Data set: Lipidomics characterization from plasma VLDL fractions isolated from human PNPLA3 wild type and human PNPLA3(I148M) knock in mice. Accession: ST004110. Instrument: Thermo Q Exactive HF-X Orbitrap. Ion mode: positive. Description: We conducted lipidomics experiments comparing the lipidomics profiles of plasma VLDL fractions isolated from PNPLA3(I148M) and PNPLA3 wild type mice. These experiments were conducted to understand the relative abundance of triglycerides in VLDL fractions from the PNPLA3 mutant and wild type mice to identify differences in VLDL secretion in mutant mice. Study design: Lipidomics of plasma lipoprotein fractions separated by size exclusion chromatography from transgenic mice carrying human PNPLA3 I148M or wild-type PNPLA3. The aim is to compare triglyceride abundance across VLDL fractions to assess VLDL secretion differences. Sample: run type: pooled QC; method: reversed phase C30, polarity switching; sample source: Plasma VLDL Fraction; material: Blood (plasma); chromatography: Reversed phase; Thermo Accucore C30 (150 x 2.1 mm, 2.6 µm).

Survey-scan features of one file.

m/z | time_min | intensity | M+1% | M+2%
644.495 | 3.08 | 1.1e6 | 31 | 9
706.473 | 3.09 | 2.6e5 | 44 | -
426.357 | 3.12 | 5.0e5 | 28 | -
557.445 | 3.14 | 4.2e5 | 29 | -
333.300 | 3.14 | 3.7e5 | - | -
496.374 | 3.15 | 4.2e5 | - | -
415.425 | 3.17 | 7.6e5 | 27 | -
311.255 | 3.17 | 3.2e5 | - | -
478.329 | 3.18 | 2.7e5 | - | -
662.447 | 3.18 | 2.5e5 | 54 | -
312.326 | 3.18 | 2.5e5 | - | -
468.390 | 3.26 | 1.1e6 | 32 | -
363.310 | 3.27 | 2.7e5 | - | -
576.342 | 3.29 | 2.6e5 | - | -
454.292 | 3.32 | 2.9e5 | 27 | -
469.313 | 3.33 | 4.3e5 | - | -
529.447 | 3.33 | 3.6e5 | - | -
529.437 | 3.33 | 2.3e5 | - | -
551.381 | 3.35 | 8.7e5 | 26 | -
360.362 | 3.35 | 7.1e5 | 27 | -
532.315 | 3.36 | 6.3e5 | 39 | 17
268.300 | 3.36 | 2.7e5 | - | -
297.240 | 3.48 | 3.4e5 | - | -
486.345 | 3.50 | 2.3e5 | - | -
425.287 | 3.56 | 5.1e5 | 26 | -
420.332 | 3.56 | 4.4e5 | 23 | -
684.445 | 3.61 | 8.3e5 | 38 | 11
444.263 | 3.61 | 8.0e5 | 28 | 12
415.426 | 3.61 | 5.6e5 | - | -
654.332 | 3.66 | 8.8e5 | 39 | 10
637.306 | 3.68 | 7.7e5 | 36 | -
548.371 | 3.69 | 2.7e5 | 36 | -
482.361 | 3.83 | 5.1e5 | 29 | -
285.298 | 3.92 | 7.6e5 | - | -
510.356 | 3.95 | 1.2e6 | 30 | -
508.376 | 4.04 | 4.1e5 | 27 | -
358.368 | 4.11 | 5.2e5 | 28 | -
312.362 | 4.23 | 4.3e5 | 25 | -
447.248 | 4.23 | 2.4e5 | - | -
407.255 | 4.23 | 2.3e5 | - | -
299.258 | 4.23 | 2.2e5 | - | -
369.384 | 4.30 | 2.7e5 | 24 | -
371.101 | 4.33 | 2.9e5 | - | -
554.176 | 4.35 | 3.8e5 | 50 | 39
314.341 | 4.45 | 2.6e5 | - | -
760.578 | 4.50 | 4.1e5 | 47 | -
430.389 | 4.51 | 2.5e5 | - | -
716.552 | 4.57 | 7.4e5 | 41 | -
712.476 | 4.57 | 2.7e5 | 40 | -
672.526 | 4.64 | 1.1e6 | 40 | 10
650.439 | 4.73 | 8.0e5 | 37 | -
524.334 | 4.88 | 2.5e5 | - | -
546.353 | 4.91 | 8.4e5 | 30 | -
382.441 | 4.97 | 3.0e5 | 36 | -
388.394 | 5.00 | 3.8e5 | 37 | -
550.387 | 5.01 | 7.7e5 | 32 | -
325.271 | 5.01 | 5.7e5 | 25 | -
391.341 | 5.12 | 2.9e5 | - | -
408.368 | 5.13 | 7.7e5 | 21 | -
482.324 | 5.13 | 4.2e5 | 24 | -
730.567 | 5.57 | 2.9e5 | 39 | -
226.180 | 5.62 | 8.1e5 | 10 | -
431.384 | 5.62 | 5.4e5 | 27 | -
686.541 | 5.62 | 4.2e5 | 40 | -
474.390 | 5.62 | 3.9e5 | 32 | -
209.154 | 5.63 | 4.2e5 | - | -
430.364 | 5.63 | 3.8e5 | 26 | -
642.515 | 5.72 | 5.0e5 | 37 | -
598.489 | 5.81 | 6.1e5 | 43 | -
717.614 | 5.84 | 2.2e5 | - | -
554.463 | 5.90 | 6.3e5 | 33 | -
510.437 | 6.00 | 7.1e5 | 26 | -
538.387 | 6.06 | 7.6e5 | 28 | -
628.195 | 6.09 | 5.8e5 | 50 | 38
466.410 | 6.09 | 5.6e5 | 30 | -
339.287 | 6.13 | 5.5e5 | 17 | -
244.191 | 6.21 | 7.1e5 | 16 | -
422.384 | 6.21 | 5.0e5 | 20 | -
405.357 | 6.23 | 2.6e5 | - | -
378.358 | 6.30 | 2.3e5 | - | -
223.070 | 6.53 | 3.1e5 | - | -
406.329 | 6.56 | 5.7e5 | - | -
302.305 | 6.56 | 2.7e5 | - | -
368.425 | 6.60 | 3.1e5 | - | -
298.310 | 6.60 | 2.3e5 | - | -
678.471 | 6.69 | 4.2e5 | 41 | -
747.566 | 6.75 | 3.3e5 | - | -
790.589 | 6.76 | 4.7e5 | 45 | -
733.550 | 6.78 | 2.3e5 | - | -
703.540 | 6.79 | 4.5e5 | - | -
717.612 | 6.79 | 3.5e5 | - | -
436.342 | 6.81 | 5.2e5 | 34 | -
803.543 | 6.81 | 3.7e5 | 45 | -
479.348 | 6.81 | 3.2e5 | 37 | -
454.293 | 6.82 | 1.0e6 | 31 | -
429.240 | 6.82 | 3.6e5 | 29 | -
407.334 | 6.82 | 2.1e5 | - | -
834.615 | 6.84 | 3.0e5 | - | -
384.347 | 6.85 | 3.5e5 | - | -
702.537 | 6.88 | 1.1e6 | - | -
776.573 | 6.88 | 3.0e5 | - | -
388.342 | 6.93 | 3.1e5 | - | -
371.315 | 6.94 | 6.4e5 | - | -
571.461 | 6.97 | 6.9e5 | 25 | -
527.435 | 6.99 | 6.7e5 | - | -
761.673 | 6.99 | 2.5e5 | - | -
804.605 | 6.99 | 2.4e5 | - | -
615.487 | 7.00 | 6.0e5 | - | -
552.403 | 7.03 | 8.9e5 | 33 | -
395.356 | 7.03 | 3.0e5 | - | -
312.326 | 7.04 | 2.7e5 | - | -
786.685 | 7.12 | 2.6e5 | - | -
271.227 | 7.12 | 2.4e5 | - | -
266.173 | 7.12 | 2.4e5 | - | -
726.611 | 7.13 | 3.6e5 | - | -
659.513 | 7.15 | 6.3e5 | - | -
700.607 | 7.16 | 9.9e5 | - | -
760.664 | 7.16 | 6.9e5 | - | -
740.699 | 7.16 | 2.6e5 | - | -
272.155 | 7.19 | 2.5e5 | - | -
726.692 | 7.22 | 2.5e5 | - | -
384.326 | 7.25 | 4.3e5 | - | -
739.573 | 7.28 | 7.8e5 | - | -
681.595 | 7.28 | 4.1e5 | - | -
706.641 | 7.28 | 2.1e5 | - | -
718.647 | 7.31 | 1.1e6 | - | -
747.682 | 7.31 | 8.5e5 | 33 | -
875.756 | 7.31 | 3.5e5 | - | -
667.605 | 7.31 | 3.1e5 | - | -
761.690 | 7.31 | 3.0e5 | - | -
769.714 | 7.31 | 2.3e5 | - | -
716.630 | 7.31 | 2.3e5 | - | -
1452.179 | 7.31 | 2.2e5 | 205 | -
725.687 | 7.32 | 5.6e5 | - | -
1453.184 | 7.32 | 4.8e5 | - | -
759.673 | 7.32 | 3.6e5 | - | -
353.302 | 7.36 | 2.3e5 | - | -
1452.850 | 7.37 | 7.0e5 | - | -
679.635 | 7.37 | 5.9e5 | - | -
702.214 | 7.39 | 9.1e5 | 59 | 43
740.577 | 7.39 | 4.1e5 | 44 | -
762.693 | 7.39 | 2.3e5 | - | -
1453.518 | 7.40 | 3.1e5 | - | -
705.638 | 7.43 | 9.4e5 | - | -
645.629 | 7.43 | 3.4e5 | - | -
663.640 | 7.44 | 6.0e5 | 42 | -
409.312 | 7.47 | 3.0e5 | - | -
666.601 | 7.58 | 1.2e6 | - | -
437.361 | 7.58 | 3.1e5 | - | -
791.689 | 7.58 | 3.1e5 | - | -
701.690 | 7.58 | 2.1e5 | - | -
719.649 | 7.59 | 4.9e5 | - | -
680.638 | 7.61 | 2.8e5 | - | -
685.617 | 7.67 | 3.1e5 | - | -
761.673 | 7.68 | 2.1e5 | - | -
492.402 | 7.70 | 3.3e5 | - | -
339.345 | 7.71 | 5.4e5 | - | -
470.420 | 7.71 | 4.4e5 | 32 | -
270.243 | 7.74 | 2.8e5 | - | -
408.308 | 7.75 | 1.1e6 | - | -
423.345 | 7.75 | 3.5e5 | - | -
395.313 | 7.86 | 2.2e5 | - | -
261.066 | 8.06 | 4.4e5 | - | -
1453.855 | 8.22 | 4.3e5 | - | -
1454.523 | 8.22 | 2.6e5 | - | -
419.315 | 8.25 | 2.5e5 | - | -
312.326 | 8.27 | 5.9e5 | 20 | -
1090.143 | 8.30 | 2.9e5 | - | -
360.323 | 8.31 | 7.2e5 | - | -
1090.393 | 8.34 | 2.4e5 | 71 | -
441.298 | 8.37 | 4.3e5 | 33 | -
1452.851 | 8.37 | 2.9e5 | 147 | -
729.651 | 8.38 | 1.2e6 | 46 | 28
751.632 | 8.38 | 7.3e5 | 51 | 16
1454.189 | 8.38 | 3.1e5 | - | -
443.183 | 8.38 | 2.5e5 | - | -
517.256 | 8.38 | 2.3e5 | - | -
223.070 | 8.40 | 3.6e5 | - | -
761.673 | 8.40 | 2.3e5 | - | -
709.682 | 8.43 | 3.8e5 | - | -
237.096 | 8.46 | 2.5e5 | - | -
776.233 | 8.59 | 7.4e5 | 65 | 56
480.278 | 8.83 | 5.2e5 | 23 | -
755.561 | 8.83 | 5.0e5 | 53 | -
498.288 | 8.84 | 3.0e5 | - | -
580.434 | 8.90 | 3.2e5 | - | -
226.012 | 9.28 | 2.9e5 | - | -
215.079 | 9.33 | 2.7e5 | - | -
447.345 | 9.33 | 2.4e5 | - | -
516.426 | 9.47 | 2.8e5 | - | -
512.504 | 9.50 | 2.8e5 | - | -
340.357 | 9.65 | 2.8e5 | - | -
466.535 | 9.67 | 6.1e5 | 33 | -
786.632 | 9.67 | 4.7e5 | 49 | -
850.252 | 9.84 | 5.6e5 | 76 | 74
322.252 | 9.93 | 3.7e5 | 36 | -
854.555 | 9.93 | 2.1e5 | - | -
255.106 | 10.05 | 4.4e5 | - | -
786.632 | 10.12 | 6.2e5 | 39 | -
395.350 | 10.12 | 6.0e5 | - | -
393.339 | 10.20 | 1.1e6 | - | -
745.657 | 10.21 | 7.2e5 | 51 | -
674.620 | 10.27 | 4.6e5 | 47 | -
639.583 | 10.28 | 1.1e6 | 43 | 13
659.604 | 10.28 | 1.1e6 | - | -
702.649 | 10.28 | 2.2e5 | - | -
637.625 | 10.30 | 1.1e6 | - | -
205.129 | 10.30 | 4.8e5 | - | -
675.544 | 10.31 | 3.9e5 | 43 | -
660.609 | 10.37 | 4.5e5 | 28 | -
638.628 | 10.39 | 5.4e5 | - | -
778.539 | 10.40 | 4.2e5 | 52 | -
235.130 | 10.50 | 2.5e5 | - | -
553.390 | 10.58 | 3.5e5 | 46 | -
531.408 | 10.59 | 6.1e5 | 37 | -
332.331 | 10.61 | 2.3e5 | - | -
235.155 | 10.62 | 2.3e5 | - | -
705.591 | 10.75 | 6.7e5 | 54 | -
494.476 | 10.75 | 5.6e5 | - | -
754.539 | 10.80 | 3.6e5 | 55 | -
874.558 | 10.81 | 4.0e5 | 46 | -
213.109 | 10.93 | 3.0e5 | - | -
608.465 | 10.95 | 4.2e5 | 35 | -
231.145 | 10.96 | 2.4e5 | - | -
800.592 | 10.97 | 2.2e5 | - | -
339.139 | 10.99 | 2.3e5 | - | -
730.538 | 11.02 | 1.2e6 | 47 | -
774.564 | 11.05 | 2.7e5 | 53 | -
924.271 | 11.09 | 4.2e5 | - | -
925.271 | 11.09 | 4.2e5 | 90 | -
276.107 | 11.18 | 2.3e5 | - | -
251.150 | 11.20 | 3.3e5 | - | -
251.111 | 11.21 | 2.8e5 | - | -
778.536 | 11.22 | 2.1e5 | - | -
804.554 | 11.28 | 1.1e6 | 56 | -
792.554 | 11.28 | 9.0e5 | 51 | -
243.156 | 11.28 | 2.5e5 | - | -
544.457 | 11.31 | 2.4e5 | - | -
828.552 | 11.33 | 2.4e5 | - | -
269.172 | 11.34 | 2.9e5 | - | -
255.085 | 11.36 | 2.2e5 | - | -
610.577 | 11.37 | 2.9e5 | - | -
325.162 | 11.39 | 2.3e5 | - | -
818.570 | 11.44 | 3.9e5 | 50 | -
540.536 | 11.47 | 3.3e5 | - | -
599.504 | 11.49 | 1.1e6 | 43 | -
876.560 | 11.49 | 8.6e5 | 62 | 18
719.571 | 11.49 | 3.9e5 | 42 | -
859.533 | 11.49 | 3.6e5 | 49 | -
275.123 | 11.49 | 2.3e5 | - | -
355.282 | 11.50 | 6.0e5 | 22 | -
299.182 | 11.50 | 4.2e5 | - | -
328.254 | 11.50 | 3.5e5 | - | -
253.127 | 11.53 | 2.7e5 | - | -
625.519 | 11.58 | 6.2e5 | - | -
331.112 | 11.59 | 2.8e5 | - | -
746.677 | 11.59 | 2.5e5 | 53 | -
283.224 | 11.59 | 2.5e5 | - | -
902.576 | 11.61 | 6.3e5 | 47 | 21
626.522 | 11.62 | 2.8e5 | - | -
575.503 | 11.65 | 4.5e5 | 42 | -
852.560 | 11.65 | 3.6e5 | 42 | -
768.554 | 11.68 | 9.2e5 | 51 | -
832.586 | 11.77 | 5.7e5 | - | -
794.570 | 11.83 | 5.3e5 | - | -
640.587 | 11.87 | 3.4e5 | 40 | -
411.351 | 11.87 | 2.8e5 | - | -
795.574 | 11.87 | 2.7e5 | - | -
549.482 | 11.88 | 2.7e5 | - | -
561.572 | 11.90 | 2.6e5 | - | -
226.951 | 11.90 | 2.3e5 | - | -
399.308 | 11.94 | 3.1e5 | - | -
393.321 | 11.99 | 3.2e5 | - | -
421.352 | 11.99 | 2.5e5 | - | -
571.551 | 12.00 | 3.9e5 | - | -
685.555 | 12.00 | 3.3e5 | - | -
229.166 | 12.00 | 2.3e5 | - | -
273.167 | 12.02 | 6.4e5 | - | -
323.298 | 12.02 | 3.5e5 | - | -
341.266 | 12.02 | 3.3e5 | - | -
847.605 | 12.03 | 4.0e5 | - | -
227.175 | 12.03 | 2.7e5 | - | -
570.547 | 12.04 | 7.0e5 | - | -
685.694 | 12.04 | 3.4e5 | - | -
830.575 | 12.04 | 2.7e5 | - | -
327.008 | 12.04 | 2.2e5 | - | -
303.180 | 12.04 | 2.1e5 | - | -
727.672 | 12.06 | 9.2e5 | - | -
508.582 | 12.06 | 3.8e5 | - | -
224.848 | 12.06 | 2.7e5 | - | -
506.513 | 12.06 | 2.6e5 | - | -
503.494 | 12.06 | 2.6e5 | - | -
255.181 | 12.06 | 2.5e5 | - | -
221.140 | 12.07 | 4.1e5 | - | -
297.122 | 12.07 | 2.7e5 | - | -
350.298 | 12.07 | 2.7e5 | - | -
315.122 | 12.07 | 2.4e5 | - | -
496.385 | 12.07 | 2.2e5 | - | -
415.303 | 12.07 | 2.2e5 | - | -
226.191 | 12.07 | 2.1e5 | - | -
285.131 | 12.09 | 6.3e5 | - | -
226.174 | 12.09 | 4.6e5 | - | -
215.114 | 12.09 | 3.2e5 | - | -
241.166 | 12.09 | 3.1e5 | - | -
478.481 | 12.09 | 2.3e5 | - | -
254.124 | 12.09 | 2.3e5 | - | -
279.106 | 12.09 | 2.2e5 | - | -
232.112 | 12.09 | 2.1e5 | - | -
771.695 | 12.10 | 7.0e5 | 51 | -
237.171 | 12.10 | 5.2e5 | - | -
732.689 | 12.10 | 5.0e5 | - | -
213.160 | 12.10 | 3.9e5 | - | -
229.199 | 12.10 | 3.7e5 | - | -
277.141 | 12.10 | 3.1e5 | - | -
724.705 | 12.10 | 3.1e5 | - | -
246.128 | 12.10 | 3.0e5 | - | -
619.596 | 12.10 | 2.9e5 | - | -
230.124 | 12.10 | 2.8e5 | - | -
223.192 | 12.10 | 2.7e5 | - | -
339.177 | 12.10 | 2.7e5 | - | -
259.140 | 12.10 | 2.5e5 | - | -
457.277 | 12.10 | 2.4e5 | - | -
595.523 | 12.10 | 2.4e5 | - | -
710.616 | 12.12 | 1.0e6 | - | -
800.726 | 12.12 | 5.6e5 | - | -
331.172 | 12.12 | 3.7e5 | - | -
285.167 | 12.12 | 3.2e5 | - | -
223.118 | 12.12 | 3.0e5 | - | -
709.691 | 12.13 | 1.2e6 | - | -
1372.256 | 12.13 | 5.9e5 | 63 | -
243.145 | 12.13 | 3.9e5 | - | -
267.181 | 12.13 | 3.8e5 | - | -
214.090 | 12.13 | 3.8e5 | - | -
281.135 | 12.13 | 3.8e5 | - | -
218.133 | 12.13 | 3.5e5 | - | -
690.647 | 12.15 | 3.5e5 | - | -
279.181 | 12.15 | 3.1e5 | - | -
746.697 | 12.16 | 9.5e5 | - | -
771.573 | 12.16 | 6.7e5 | - | -
728.674 | 12.16 | 5.8e5 | - | -
839.792 | 12.16 | 4.8e5 | - | -
818.061 | 12.16 | 4.5e5 | - | -
277.238 | 12.16 | 3.8e5 | - | -
807.005 | 12.16 | 3.2e5 | - | -
577.512 | 12.16 | 3.1e5 | - | -
753.719 | 12.18 | 1.0e6 | 49 | -
227.150 | 12.18 | 6.2e5 | - | -
815.716 | 12.18 | 6.1e5 | - | -
750.723 | 12.18 | 6.0e5 | - | -
1408.217 | 12.18 | 4.1e5 | 99 | -
710.695 | 12.18 | 4.0e5 | - | -
303.179 | 12.18 | 3.2e5 | - | -
755.677 | 12.19 | 1.0e6 | 73 | -
749.724 | 12.19 | 6.5e5 | - | -
761.688 | 12.19 | 6.3e5 | - | -
422.762 | 12.19 | 6.0e5 | - | -
723.707 | 12.19 | 4.1e5 | - | -
1613.136 | 12.20 | 7.2e5 | - | -
875.757 | 12.20 | 7.1e5 | - | -
206.103 | 12.20 | 5.7e5 | - | -
367.325 | 12.20 | 5.2e5 | - | -
344.228 | 12.20 | 5.1e5 | - | -
354.336 | 12.20 | 4.5e5 | - | -
384.326 | 12.22 | 9.4e5 | 39 | -
758.713 | 12.22 | 5.0e5 | - | -
546.488 | 12.22 | 4.7e5 | - | -
263.125 | 12.22 | 4.7e5 | - | -
293.233 | 12.22 | 4.5e5 | - | -
304.249 | 12.22 | 3.6e5 | - | -
301.490 | 12.22 | 3.2e5 | - | -
725.556 | 12.23 | 9.8e5 | 47 | -
798.720 | 12.23 | 8.9e5 | 56 | -
806.457 | 12.23 | 6.0e5 | - | -
567.492 | 12.23 | 5.7e5 | - | -
787.708 | 12.23 | 4.4e5 | - | -
445.367 | 12.23 | 4.4e5 | - | -
315.177 | 12.23 | 3.5e5 | - | -
663.640 | 12.25 | 7.5e5 | - | -
224.851 | 12.25 | 7.3e5 | - | -
896.540 | 12.25 | 4.3e5 | - | -
237.096 | 12.25 | 4.1e5 | - | -
207.160 | 12.25 | 3.9e5 | - | -
725.723 | 12.25 | 3.4e5 | - | -
251.111 | 12.26 | 7.5e5 | - | -
386.341 | 12.26 | 7.2e5 | - | -
776.577 | 12.26 | 6.8e5 | - | -
605.598 | 12.26 | 5.9e5 | - | -
1021.852 | 12.26 | 4.6e5 | - | -
393.320 | 12.26 | 4.4e5 | - | -
503.493 | 12.26 | 4.0e5 | - | -
208.393 | 12.26 | 3.5e5 | - | -
211.117 | 12.28 | 1.0e6 | - | -
498.400 | 12.28 | 6.2e5 | - | -
279.218 | 12.28 | 5.7e5 | - | -
686.663 | 12.28 | 5.4e5 | - | -
279.254 | 12.28 | 5.0e5 | - | -
208.142 | 12.28 | 4.7e5 | - | -
429.373 | 12.28 | 4.4e5 | - | -
751.632 | 12.28 | 4.2e5 | - | -
844.526 | 12.28 | 4.1e5 | - | -
